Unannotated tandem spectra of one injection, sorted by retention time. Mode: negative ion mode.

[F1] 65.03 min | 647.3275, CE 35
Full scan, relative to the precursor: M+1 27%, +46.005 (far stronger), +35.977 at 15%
235.106 (10), 249.093 (5), 253.184 (10), 254.191 (5), 397.222 (100), 398.190 (75), 415.251 (47), 416.338 (44), 561.970 (5)

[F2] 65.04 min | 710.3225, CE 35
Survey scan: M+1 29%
279.204 (12), 280.239 (11), 300.221 (31), 307.181 (12), 341.302 (37), 342.108 (22), 354.324 (98), 417.148 (88), 460.480 (58), 478.471 (15), 481.824 (76), 507.503 (28), 514.115 (21), 517.448 (19), 538.139 (11), 544.350 (24), 578.293 (19), 590.217 (72), 603.468 (100), 615.185 (58), 620.949 (41), 623.535 (15), 648.125 (35), 649.668 (29), 656.972 (30), 666.361 (57), 672.297 (26), 674.086 (18), 678.334 (18), 683.269 (51), 695.250 (33)

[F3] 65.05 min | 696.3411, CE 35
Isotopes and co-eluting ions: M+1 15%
246.267 (14), 249.001 (4), 255.231 (8), 355.191 (8), 397.370 (6), 398.304 (7), 400.328 (9), 441.343 (6), 446.163 (17), 491.511 (11), 492.264 (5), 496.144 (6), 542.393 (7), 592.006 (4), 608.033 (26), 619.498 (15), 620.596 (8), 622.005 (5), 632.030 (11), 647.383 (7), 648.248 (20), 650.300 (100), 651.324 (19), 652.236 (9), 653.820 (9), 670.650 (4), 674.609 (52), 678.555 (22)

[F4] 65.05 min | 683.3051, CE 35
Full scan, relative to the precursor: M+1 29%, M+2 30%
253.018 (5), 305.094 (5), 397.244 (100), 415.262 (58), 647.258 (61), 665.085 (9)

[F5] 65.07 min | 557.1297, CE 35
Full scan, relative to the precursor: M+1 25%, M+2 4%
513.165 (100)

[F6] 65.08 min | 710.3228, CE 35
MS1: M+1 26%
341.178 (27), 397.139 (32), 407.283 (15), 435.165 (100), 439.070 (38), 459.121 (9), 498.491 (11), 517.264 (28), 521.518 (46), 545.065 (33), 547.097 (39), 603.609 (54), 622.570 (41), 637.536 (60), 647.758 (46), 664.142 (44), 665.578 (45), 668.816 (36), 674.217 (7), 678.223 (84), 680.613 (17), 686.582 (35), 688.405 (33), 691.401 (24)

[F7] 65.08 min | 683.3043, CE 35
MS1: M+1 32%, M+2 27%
397.226 (100), 415.291 (44), 647.309 (49), 665.354 (6)

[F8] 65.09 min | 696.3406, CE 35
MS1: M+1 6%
366.353 (11), 397.088 (25), 400.108 (5), 414.372 (6), 432.080 (16), 445.292 (5), 446.317 (40), 458.388 (12), 464.035 (18), 495.427 (17), 504.226 (8), 513.539 (18), 563.299 (9), 581.313 (22), 596.521 (10), 602.550 (10), 606.406 (5), 609.605 (5), 616.707 (5), 620.420 (28), 633.520 (7), 645.748 (16), 647.875 (6), 649.080 (11), 650.373 (100), 651.556 (11), 652.601 (12), 654.591 (6), 659.938 (15), 664.380 (7), 665.122 (25), 675.489 (7), 677.568 (7), 678.473 (30), 679.683 (8), 680.388 (37)

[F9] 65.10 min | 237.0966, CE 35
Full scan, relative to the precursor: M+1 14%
82.051 (8), 84.901 (17), 92.909 (10), 100.884 (17), 147.164 (4), 153.082 (12), 155.020 (11), 159.204 (6), 161.121 (14), 163.122 (9), 174.981 (12), 179.103 (43), 190.964 (53), 202.946 (19), 209.179 (28), 218.979 (93), 220.913 (100)

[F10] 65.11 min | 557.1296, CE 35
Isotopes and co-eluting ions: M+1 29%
513.231 (100)

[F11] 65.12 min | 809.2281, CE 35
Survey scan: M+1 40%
410.745 (8), 413.430 (8), 447.336 (13), 485.166 (7), 509.196 (6), 567.785 (8), 622.476 (4), 624.109 (15), 635.320 (8), 658.426 (11), 659.452 (8), 674.559 (26), 686.235 (9), 689.568 (12), 691.381 (12), 699.313 (17), 705.509 (19), 713.901 (25), 723.375 (11), 725.043 (18), 727.479 (54), 745.341 (15), 747.987 (10), 749.674 (30), 764.488 (100), 765.456 (67), 773.769 (20), 777.333 (27), 779.861 (12), 780.542 (5), 787.476 (18), 790.142 (47), 790.974 (51), 791.629 (5), 799.270 (6)

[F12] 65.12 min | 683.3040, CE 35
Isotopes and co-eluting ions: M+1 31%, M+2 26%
249.277 (9), 397.273 (100), 415.256 (30), 485.551 (5), 639.296 (6), 647.331 (68), 651.435 (7), 665.376 (4)

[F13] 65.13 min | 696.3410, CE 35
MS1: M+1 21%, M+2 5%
279.264 (8), 350.256 (5), 361.129 (5), 364.335 (5), 398.145 (20), 398.970 (5), 446.364 (17), 449.006 (10), 450.102 (27), 487.402 (8), 510.684 (6), 564.536 (5), 574.344 (9), 578.366 (8), 610.421 (5), 620.634 (16), 627.720 (4), 632.152 (7), 634.511 (18), 636.671 (15), 648.423 (17), 650.179 (100), 652.297 (16), 653.749 (19), 664.259 (17), 668.381 (21), 678.308 (10), 679.012 (16), 680.889 (5)

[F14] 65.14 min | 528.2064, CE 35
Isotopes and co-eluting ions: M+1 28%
168.119 (7), 196.046 (100), 214.039 (22), 482.263 (11), 510.159 (89)

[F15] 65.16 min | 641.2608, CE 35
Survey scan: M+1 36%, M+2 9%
565.369 (46), 609.255 (100)

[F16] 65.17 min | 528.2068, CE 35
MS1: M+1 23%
152.037 (5), 167.955 (11), 196.083 (100), 214.040 (12), 255.299 (5), 492.307 (4), 510.259 (77)

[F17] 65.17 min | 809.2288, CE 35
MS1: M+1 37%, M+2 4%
385.201 (7), 415.262 (6), 460.059 (4), 467.110 (9), 500.721 (15), 531.612 (43), 540.233 (21), 557.925 (9), 593.535 (13), 600.489 (17), 621.208 (9), 659.636 (9), 673.342 (5), 681.375 (11), 708.524 (10), 717.640 (15), 723.338 (7), 724.120 (14), 725.838 (100), 733.813 (15), 736.491 (19), 747.678 (4), 750.525 (9), 755.694 (21), 763.856 (31), 766.357 (24), 767.830 (29), 778.310 (25), 791.543 (73)

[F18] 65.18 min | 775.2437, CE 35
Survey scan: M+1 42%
325.072 (21), 327.201 (6), 369.259 (11), 447.190 (5), 511.188 (6), 514.436 (4), 545.282 (7), 546.330 (5), 581.459 (6), 635.371 (5), 661.482 (24), 671.443 (13), 685.825 (14), 706.801 (9), 708.791 (19), 728.402 (6), 729.741 (100), 731.221 (22), 739.433 (8), 740.068 (17), 743.713 (6), 746.912 (5), 753.412 (10), 757.137 (29), 757.789 (14)

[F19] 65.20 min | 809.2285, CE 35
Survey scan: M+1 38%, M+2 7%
271.321 (21), 343.085 (40), 344.213 (13), 356.174 (13), 405.230 (28), 437.537 (36), 447.890 (18), 456.272 (39), 480.404 (43), 492.581 (54), 539.402 (22), 584.465 (17), 603.597 (27), 610.419 (72), 625.366 (32), 633.180 (19), 634.555 (18), 648.215 (27), 661.457 (12), 672.490 (29), 675.065 (54), 681.569 (70), 711.499 (23), 720.111 (11), 722.586 (13), 731.090 (44), 737.403 (17), 741.223 (10), 747.017 (32), 749.289 (10), 763.011 (31), 764.629 (48), 765.346 (100), 773.095 (35), 776.136 (82), 791.072 (56)

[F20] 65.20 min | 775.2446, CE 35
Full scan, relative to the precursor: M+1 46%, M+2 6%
243.122 (13), 265.244 (14), 306.020 (6), 359.192 (14), 444.246 (12), 445.510 (7), 451.490 (18), 480.517 (6), 483.435 (13), 493.368 (21), 499.555 (5), 511.314 (14), 545.587 (12), 562.703 (6), 581.049 (6), 588.385 (9), 607.988 (11), 617.493 (21), 637.302 (15), 652.313 (6), 671.414 (6), 672.461 (19), 673.337 (11), 691.459 (7), 702.248 (10), 713.376 (9), 729.444 (100), 730.122 (24), 731.186 (43), 731.872 (7), 737.756 (7), 739.240 (10), 745.603 (12), 747.603 (22), 756.981 (23), 757.788 (26)

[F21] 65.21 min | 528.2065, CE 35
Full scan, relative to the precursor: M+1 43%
168.026 (9), 195.952 (100), 214.072 (29), 432.089 (5), 482.201 (5), 510.276 (65)

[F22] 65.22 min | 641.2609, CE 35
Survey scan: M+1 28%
565.318 (16), 566.345 (42), 609.401 (42), 610.310 (100)

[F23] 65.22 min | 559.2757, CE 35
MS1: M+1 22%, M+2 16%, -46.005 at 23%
475.325 (7), 513.304 (100), 514.337 (9), 515.273 (66), 541.378 (8)

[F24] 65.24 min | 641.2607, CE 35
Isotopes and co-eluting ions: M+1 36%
565.334 (20), 566.364 (44), 609.288 (53), 610.258 (100)

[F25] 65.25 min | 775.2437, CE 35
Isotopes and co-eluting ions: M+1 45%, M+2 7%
271.277 (22), 289.172 (17), 308.074 (12), 347.360 (39), 357.219 (16), 509.276 (22), 517.312 (18), 520.568 (44), 542.577 (24), 581.486 (14), 583.469 (27), 617.742 (11), 619.200 (11), 621.246 (15), 622.135 (10), 627.649 (20), 633.629 (15), 637.046 (10), 641.360 (21), 645.380 (11), 678.526 (15), 685.274 (14), 709.737 (67), 713.277 (22), 728.766 (61), 729.699 (100), 731.249 (73), 737.484 (9), 738.927 (36), 739.615 (26), 746.299 (13), 753.184 (33), 757.236 (57)

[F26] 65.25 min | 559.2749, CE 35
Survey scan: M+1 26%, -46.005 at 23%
473.374 (5), 513.280 (98), 515.106 (100), 541.060 (10)

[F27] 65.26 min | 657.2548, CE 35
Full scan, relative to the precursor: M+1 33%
257.242 (40), 301.234 (100), 355.251 (35), 581.503 (9), 611.030 (20), 613.382 (24), 625.365 (47), 639.395 (8)

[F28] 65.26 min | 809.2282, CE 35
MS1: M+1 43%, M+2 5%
261.038 (11), 310.979 (23), 352.155 (32), 380.177 (15), 391.067 (35), 454.142 (27), 471.758 (14), 531.541 (7), 540.972 (44), 554.557 (32), 616.336 (38), 638.251 (32), 655.451 (50), 657.484 (16), 677.558 (57), 679.460 (46), 690.469 (46), 694.550 (31), 717.966 (15), 722.589 (44), 724.434 (41), 727.457 (34), 734.684 (14), 736.422 (22), 757.172 (14), 763.668 (59), 764.309 (56), 765.363 (62), 766.521 (48), 777.205 (79), 791.976 (100), 793.229 (54)

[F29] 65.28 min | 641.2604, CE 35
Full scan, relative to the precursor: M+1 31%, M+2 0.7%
565.357 (35), 566.344 (40), 609.324 (100), 610.291 (85)

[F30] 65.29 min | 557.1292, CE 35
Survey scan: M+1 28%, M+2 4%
513.163 (24), 514.201 (100)

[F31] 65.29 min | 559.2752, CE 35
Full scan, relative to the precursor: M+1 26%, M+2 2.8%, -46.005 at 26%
513.389 (46), 514.448 (11), 515.311 (100), 541.365 (5)

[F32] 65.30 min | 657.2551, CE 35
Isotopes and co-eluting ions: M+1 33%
257.214 (39), 301.133 (100), 355.158 (29), 525.010 (5), 571.176 (6), 581.412 (12), 610.962 (28), 613.355 (16), 625.430 (25), 639.154 (8)

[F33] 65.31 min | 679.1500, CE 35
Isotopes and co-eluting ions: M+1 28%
635.230 (100), 647.367 (19)

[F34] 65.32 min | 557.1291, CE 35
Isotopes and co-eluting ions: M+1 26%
513.199 (15), 514.282 (100)

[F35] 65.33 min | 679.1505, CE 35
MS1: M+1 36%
635.355 (100), 647.379 (30)

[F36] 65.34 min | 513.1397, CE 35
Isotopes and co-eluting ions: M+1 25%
162.963 (49), 325.258 (5), 349.104 (100), 469.319 (35)

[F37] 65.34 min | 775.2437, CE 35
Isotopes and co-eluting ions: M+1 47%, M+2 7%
305.270 (7), 419.962 (11), 436.131 (12), 445.673 (9), 447.314 (22), 493.354 (5), 499.111 (7), 507.257 (8), 539.169 (10), 542.302 (5), 563.452 (8), 567.286 (12), 603.227 (29), 645.075 (30), 647.416 (8), 655.498 (6), 657.306 (22), 669.683 (21), 672.438 (6), 675.349 (8), 681.032 (7), 684.485 (4), 688.470 (11), 696.342 (12), 704.237 (4), 729.566 (100), 730.186 (22), 730.815 (66), 732.343 (44), 738.297 (7), 740.018 (29), 745.211 (6), 747.867 (13), 757.387 (17)

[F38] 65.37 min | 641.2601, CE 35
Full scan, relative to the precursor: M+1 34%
565.348 (4), 566.306 (20), 567.454 (42), 609.387 (5), 610.289 (46), 611.280 (100)

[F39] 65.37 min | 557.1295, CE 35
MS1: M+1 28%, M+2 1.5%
478.434 (10), 513.703 (20), 514.339 (100), 526.170 (4)

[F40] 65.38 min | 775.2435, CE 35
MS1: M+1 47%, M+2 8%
308.256 (8), 309.052 (19), 374.258 (12), 458.434 (6), 495.447 (7), 565.240 (11), 583.549 (9), 599.322 (13), 643.228 (12), 671.990 (7), 684.299 (15), 688.388 (19), 690.526 (7), 693.967 (6), 696.495 (5), 713.479 (11), 715.023 (5), 729.804 (100), 731.116 (43), 732.437 (25), 742.922 (5), 744.362 (26), 745.963 (11), 747.701 (14), 753.865 (6), 757.687 (28), 758.552 (57), 761.739 (9), 771.755 (9)

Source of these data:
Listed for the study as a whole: Petroselinum crispum, blank sample
Instrument: LTQ-FT (Thermo Fisher Scientific)
Sample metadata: cultivar: Paramount; treatment: cultivation shelf grown, 34S labeled; organism: Petroselinum crispum; tissue: shoot
Project: LC-MS analysis of parsley
